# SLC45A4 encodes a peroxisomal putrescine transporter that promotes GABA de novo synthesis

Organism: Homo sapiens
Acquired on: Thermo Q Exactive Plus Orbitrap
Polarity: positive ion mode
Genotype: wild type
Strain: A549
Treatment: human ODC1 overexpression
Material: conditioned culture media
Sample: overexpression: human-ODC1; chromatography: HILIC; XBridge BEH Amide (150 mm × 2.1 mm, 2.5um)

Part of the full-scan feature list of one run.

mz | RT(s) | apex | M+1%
225.103 | 647 | 1.9e5 | -
131.111 | 647 | 8.5e4 | -
361.271 | 647 | 5.2e4 | -
155.076 | 648 | 3.8e4 | -
399.178 | 648 | 7.0e4 | -
650.395 | 648 | 4.2e4 | -
256.154 | 648 | 3.8e4 | -
202.118 | 649 | 3.9e4 | -
303.046 | 649 | 1.2e5 | -
343.039 | 649 | 5.6e4 | -
278.211 | 649 | 4.1e4 | -
197.101 | 650 | 1.1e5 | -
301.098 | 650 | 6.2e4 | -
420.279 | 650 | 6.2e4 | -
564.359 | 650 | 4.3e4 | -
200.201 | 650 | 4.1e4 | -
188.092 | 650 | 3.9e4 | -
131.101 | 650 | 4.8e4 | -
120.066 | 650 | 4.5e4 | -
181.061 | 651 | 7.7e4 | -
115.123 | 651 | 4.5e4 | -
244.264 | 652 | 4.4e4 | -
134.111 | 652 | 1.9e5 | -
131.056 | 652 | 3.9e4 | -
222.055 | 652 | 3.8e4 | -
129.114 | 652 | 8.7e4 | -
176.116 | 652 | 6.1e4 | -
164.112 | 653 | 8.6e4 | -
150.125 | 653 | 1.7e5 | -
146.092 | 653 | 7.7e4 | -
219.095 | 653 | 4.7e4 | -
404.249 | 653 | 4.0e4 | -
181.062 | 654 | 7.3e4 | -
160.097 | 654 | 3.8e4 | -
309.217 | 654 | 3.8e4 | -
153.125 | 654 | 1.5e5 | -
180.107 | 654 | 8.1e4 | -
89.090 | 654 | 5.9e4 | -
268.175 | 655 | 4.3e4 | -
157.170 | 655 | 4.9e4 | -
460.276 | 655 | 4.4e4 | -
112.087 | 657 | 1.0e5 | -
318.264 | 657 | 4.0e4 | -
179.124 | 657 | 1.9e5 | -
401.207 | 657 | 1.0e5 | -
177.108 | 657 | 5.2e4 | -
354.264 | 657 | 4.1e4 | -
256.263 | 657 | 3.8e4 | -
133.099 | 658 | 1.2e5 | -
133.112 | 658 | 4.3e4 | -
128.082 | 658 | 4.0e4 | -
197.128 | 658 | 3.9e4 | -
157.083 | 658 | 4.5e4 | -
298.150 | 658 | 4.2e4 | -
240.180 | 658 | 4.2e4 | -
584.356 | 659 | 5.0e4 | -
385.210 | 659 | 4.4e4 | -
200.004 | 659 | 3.8e4 | -
370.243 | 660 | 4.0e4 | -
136.111 | 660 | 6.7e4 | -
540.330 | 661 | 4.9e4 | -
404.249 | 661 | 3.9e4 | -
272.258 | 661 | 3.9e4 | -
130.159 | 661 | 1.2e5 | -
128.107 | 663 | 3.9e4 | -
240.131 | 663 | 3.7e4 | -
268.176 | 664 | 3.8e4 | -
318.264 | 664 | 3.8e4 | -
278.211 | 665 | 3.8e4 | -
112.112 | 666 | 4.1e4 | -
266.160 | 666 | 3.9e4 | -
198.113 | 666 | 3.8e4 | -
226.165 | 667 | 3.9e4 | -
200.005 | 667 | 4.0e4 | -
540.330 | 667 | 4.0e4 | -
481.317 | 668 | 4.5e4 | -
248.170 | 669 | 3.7e4 | -
271.079 | 670 | 3.7e4 | -
188.092 | 671 | 4.0e4 | -
84.056 | 671 | 4.3e4 | -
650.396 | 672 | 4.4e4 | -
584.356 | 672 | 4.5e4 | -
76.103 | 673 | 5.3e4 | -
310.222 | 673 | 4.5e4 | -
164.092 | 673 | 4.2e4 | -
138.129 | 675 | 1.5e5 | -
121.102 | 675 | 6.8e4 | -
183.113 | 676 | 3.8e4 | -
120.104 | 677 | 5.4e4 | -
198.185 | 677 | 4.0e4 | -
154.123 | 680 | 3.8e4 | -
140.138 | 681 | 8.2e4 | -
120.104 | 681 | 4.7e4 | -
214.984 | 682 | 3.8e4 | -
121.125 | 683 | 1.6e5 | -
318.264 | 685 | 4.1e4 | -
89.048 | 685 | 4.3e4 | -
220.044 | 685 | 3.9e4 | -
112.076 | 688 | 3.9e4 | -
584.356 | 688 | 3.8e4 | -
